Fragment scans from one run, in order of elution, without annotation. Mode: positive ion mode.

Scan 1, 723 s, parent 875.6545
TALL [>30%]: m/z 873.6542, 875.6521
MEDIUM [10-30%]: m/z 146.9803, 221.2270, 424.1298, 575.3961, 764.5467, 844.5420, 872.5127, 874.1439

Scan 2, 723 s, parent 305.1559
TALL [>30%]: m/z 305.1564
MEDIUM [10-30%]: m/z 151.1342
SHORT [<10%]: m/z 127.8901, 187.1053

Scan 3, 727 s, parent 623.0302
TALL [>30%]: m/z 475.9850, 477.9858, 540.0063, 558.0261, 623.0347
MEDIUM [10-30%]: m/z 254.9268, 393.9716, 415.9769, 416.9579, 455.9825

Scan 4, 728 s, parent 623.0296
TALL [>30%]: m/z 393.9750, 477.9961, 540.0101
MEDIUM [10-30%]: m/z 331.9159, 413.9640, 415.9788, 455.9901, 539.9498, 541.0046, 558.0159

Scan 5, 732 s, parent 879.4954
TALL [>30%]: m/z 286.9909, 879.4949
MEDIUM [10-30%]: m/z 283.0217, 287.9939
SHORT [<10%]: m/z 173.0762, 304.9994, 576.5055, 599.5101

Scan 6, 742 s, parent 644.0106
TALL [>30%]: m/z 644.0079
MEDIUM [10-30%]: m/z 127.0506, 163.0040, 168.9211, 213.0208, 302.8595, 351.0099, 425.7574, 527.9697, 573.1489

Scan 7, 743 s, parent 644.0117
TALL [>30%]: m/z 644.0044
MEDIUM [10-30%]: m/z 117.9868, 248.8154, 320.0621, 444.9286, 466.8701, 513.1115, 521.2436, 540.0084, 560.2919

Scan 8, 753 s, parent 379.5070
TALL [>30%]: m/z 115.9586, 133.9659, 240.9134, 311.9318, 375.0297
MEDIUM [10-30%]: m/z 103.0102, 213.0269, 243.9451, 258.9492, 329.9569

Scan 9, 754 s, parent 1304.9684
TALL [>30%]: m/z 701.9625, 703.9487, 711.9648, 1304.9686
MEDIUM [10-30%]: m/z 683.9424, 683.9912, 702.9670, 712.9551, 713.9332, 713.9965

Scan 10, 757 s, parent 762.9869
TALL [>30%]: m/z 676.0157, 677.8936, 677.9746, 695.9777, 721.9575, 722.9443, 739.9566
MEDIUM [10-30%]: m/z 601.9042, 602.0242, 679.9639

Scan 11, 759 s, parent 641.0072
TALL [>30%]: m/z 602.0275
MEDIUM [10-30%]: m/z 230.8722, 264.9425, 289.9286, 407.0883, 448.2931, 467.7378, 474.7537, 519.1484, 590.9293

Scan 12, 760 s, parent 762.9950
TALL [>30%]: m/z 540.0021, 540.0378, 602.0220, 677.9538, 678.9716, 695.9653, 721.9649
MEDIUM [10-30%]: m/z 693.9793, 722.9681, 739.9404

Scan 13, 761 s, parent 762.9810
TALL [>30%]: m/z 331.9585, 519.9921, 539.9974, 602.0511, 677.9166, 677.9614, 695.9252, 695.9655, 721.8943, 722.9675

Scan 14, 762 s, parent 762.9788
TALL [>30%]: m/z 502.0137, 602.0233, 677.9658, 695.9705, 721.9465
MEDIUM [10-30%]: m/z 447.8058, 540.0171, 705.9762, 722.9497, 739.9694

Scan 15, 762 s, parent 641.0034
TALL [>30%]: m/z 143.9997, 281.8987, 376.7267, 475.9822, 531.9490, 543.0231, 574.3086, 601.9871, 602.0270, 637.9968

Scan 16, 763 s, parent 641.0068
TALL [>30%]: m/z 389.0392, 487.1048, 528.1524, 542.4550, 558.3339, 563.0201, 575.7806, 601.9834, 602.0452, 641.0091

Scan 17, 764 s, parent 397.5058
TALL [>30%]: m/z 115.9625, 133.9669
MEDIUM [10-30%]: m/z 125.9875, 131.9713, 227.9246, 247.9151, 329.9397, 369.9608, 373.9515, 393.9670

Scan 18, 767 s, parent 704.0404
TALL [>30%]: m/z 644.0084
MEDIUM [10-30%]: m/z 176.8936, 472.7809, 537.6461, 602.7306, 645.0201
SHORT [<10%]: m/z 263.9526, 463.6983, 622.0462, 629.6974

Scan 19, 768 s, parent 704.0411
TALL [>30%]: m/z 644.0090
MEDIUM [10-30%]: m/z 602.0164, 603.0318, 612.7057, 622.0211, 645.0128
SHORT [<10%]: m/z 476.3020, 553.7358, 571.6880, 679.9643

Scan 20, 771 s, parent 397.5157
TALL [>30%]: m/z 115.9588
MEDIUM [10-30%]: m/z 133.9693, 277.9673, 298.9725, 307.9795, 328.9808
SHORT [<10%]: m/z 113.9680, 338.9891, 346.9828, 393.9854

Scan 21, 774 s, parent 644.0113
TALL [>30%]: m/z 602.0146, 644.0150
MEDIUM [10-30%]: m/z 378.7640, 419.8244, 446.8265, 507.3757, 555.9348, 565.7001
SHORT [<10%]: m/z 206.9732, 603.0437

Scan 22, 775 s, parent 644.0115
TALL [>30%]: m/z 602.0280, 644.0111
MEDIUM [10-30%]: m/z 234.8819, 357.2104, 539.9639, 542.0153, 617.9550
SHORT [<10%]: m/z 230.8965, 407.7097, 517.9963

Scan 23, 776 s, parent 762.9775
TALL [>30%]: m/z 602.0286, 677.9778, 695.9712, 721.9756
MEDIUM [10-30%]: m/z 393.9669, 677.8867, 678.9885, 721.9071, 722.9655, 739.9780

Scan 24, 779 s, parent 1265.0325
TALL [>30%]: m/z 622.0325, 644.0085
MEDIUM [10-30%]: m/z 455.1080, 576.5861, 617.8345, 630.9215, 645.0119, 645.0426, 697.9771, 914.8000

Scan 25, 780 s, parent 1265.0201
TALL [>30%]: m/z 644.0049
MEDIUM [10-30%]: m/z 622.0352, 644.0982, 645.0260, 836.0995
SHORT [<10%]: m/z 378.4635, 570.8365, 586.1057, 815.1839, 888.5388

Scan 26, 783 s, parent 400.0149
TALL [>30%]: m/z 115.9606, 133.9731
MEDIUM [10-30%]: m/z 229.9373, 247.9850, 277.9720, 278.9698, 287.9953, 290.9247, 308.9903, 316.9885

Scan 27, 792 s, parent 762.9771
TALL [>30%]: m/z 602.0236, 677.9573, 678.9666, 695.9901, 721.9505, 739.9570
MEDIUM [10-30%]: m/z 540.0078, 622.0079, 675.9619, 722.9610

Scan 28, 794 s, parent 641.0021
TALL [>30%]: m/z 602.0118
MEDIUM [10-30%]: m/z 158.9691, 356.9927, 382.8624, 447.8104, 518.0229, 519.9927, 547.6995, 597.9610, 602.1039

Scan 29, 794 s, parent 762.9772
TALL [>30%]: m/z 602.0274, 677.9675, 721.9549, 739.9673
MEDIUM [10-30%]: m/z 540.0206, 554.9481, 582.0106, 629.9492, 695.9691, 722.9592

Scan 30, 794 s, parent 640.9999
TALL [>30%]: m/z 602.0189
MEDIUM [10-30%]: m/z 204.8866, 298.9903, 324.9283, 412.8222, 497.0048, 582.0241, 599.9628, 603.0138, 607.8745

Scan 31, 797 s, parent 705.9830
TALL [>30%]: m/z 602.0167, 644.0065, 705.9743
MEDIUM [10-30%]: m/z 479.9751, 538.0260, 617.9722, 621.9621, 622.0302, 645.0142, 685.9788

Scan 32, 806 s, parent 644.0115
TALL [>30%]: m/z 602.0287, 644.0103
MEDIUM [10-30%]: m/z 538.0660, 543.6689, 603.0133
SHORT [<10%]: m/z 408.9896, 455.9965, 542.0327, 562.0087, 582.2622

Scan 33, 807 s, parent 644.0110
TALL [>30%]: m/z 602.0385, 644.0106
MEDIUM [10-30%]: m/z 290.0074, 354.9334, 394.9773, 455.9931, 486.8051, 535.9426, 603.9266, 620.3244

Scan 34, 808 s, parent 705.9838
TALL [>30%]: m/z 602.0192, 644.0250, 705.9827
MEDIUM [10-30%]: m/z 257.8868, 393.9921, 435.9557, 582.0149, 603.0158, 645.0052, 685.9742

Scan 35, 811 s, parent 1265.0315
TALL [>30%]: m/z 644.0121
MEDIUM [10-30%]: m/z 622.0070, 645.0090, 1188.6847
SHORT [<10%]: m/z 108.0085, 164.9669, 604.3458, 621.5047, 1065.4442, 1189.7517

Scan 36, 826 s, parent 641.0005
TALL [>30%]: m/z 289.9506, 602.0257
MEDIUM [10-30%]: m/z 280.9687, 330.9929, 393.9951, 420.8344, 487.7621, 540.9699, 581.9873, 582.0390

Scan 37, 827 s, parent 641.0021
TALL [>30%]: m/z 602.0236
MEDIUM [10-30%]: m/z 329.9906, 455.9931, 473.9865, 496.7692, 498.0099, 539.9990, 581.9865, 601.9611, 603.0295

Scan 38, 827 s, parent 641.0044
TALL [>30%]: m/z 518.0112, 582.0252, 602.0157, 603.0135
MEDIUM [10-30%]: m/z 165.9457, 521.8600, 526.7685, 540.0114, 561.9798, 578.6452

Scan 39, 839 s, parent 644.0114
TALL [>30%]: m/z 602.0206, 644.0196
MEDIUM [10-30%]: m/z 351.9603, 362.8080, 518.0287, 520.0015, 562.0278, 603.0270, 637.9819, 638.9742

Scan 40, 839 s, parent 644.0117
TALL [>30%]: m/z 309.9955, 332.9222, 435.9783, 520.0039, 582.0583, 602.0309
MEDIUM [10-30%]: m/z 348.8680, 371.9709, 617.9843, 641.9734

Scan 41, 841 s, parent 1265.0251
TALL [>30%]: m/z 644.0106
MEDIUM [10-30%]: m/z 622.0306, 643.9642, 645.0056, 857.3480
SHORT [<10%]: m/z 187.0829, 554.6572, 616.6917, 888.6788, 898.2960

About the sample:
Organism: Trachymyrmex septentrionalis fungus garden (with Leucoagaricus fungus)
Mass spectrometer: maXis
Study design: Fungus gardens of the ant Trachymyrmex septentrionalis were collected from colonies at several sites and extracted with dichloromethane-methanol. The study is a survey of fungus garden chemistry by LC-MS/MS, with solvent blanks and standard mixes as controls.
Sample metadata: health: healthy; material: fungus garden; method: UPLC C18 reversed phase, maXis Q-TOF, ESI positive; latitude and longitude as deposited: 33.08 N, 81.77 W; setting: Georgia (colony collection site); extract: dichloromethane-methanol 2:1
Data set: Fungus-growing T. septentrionalis Gardens Extracts LC-MS/MS
Repository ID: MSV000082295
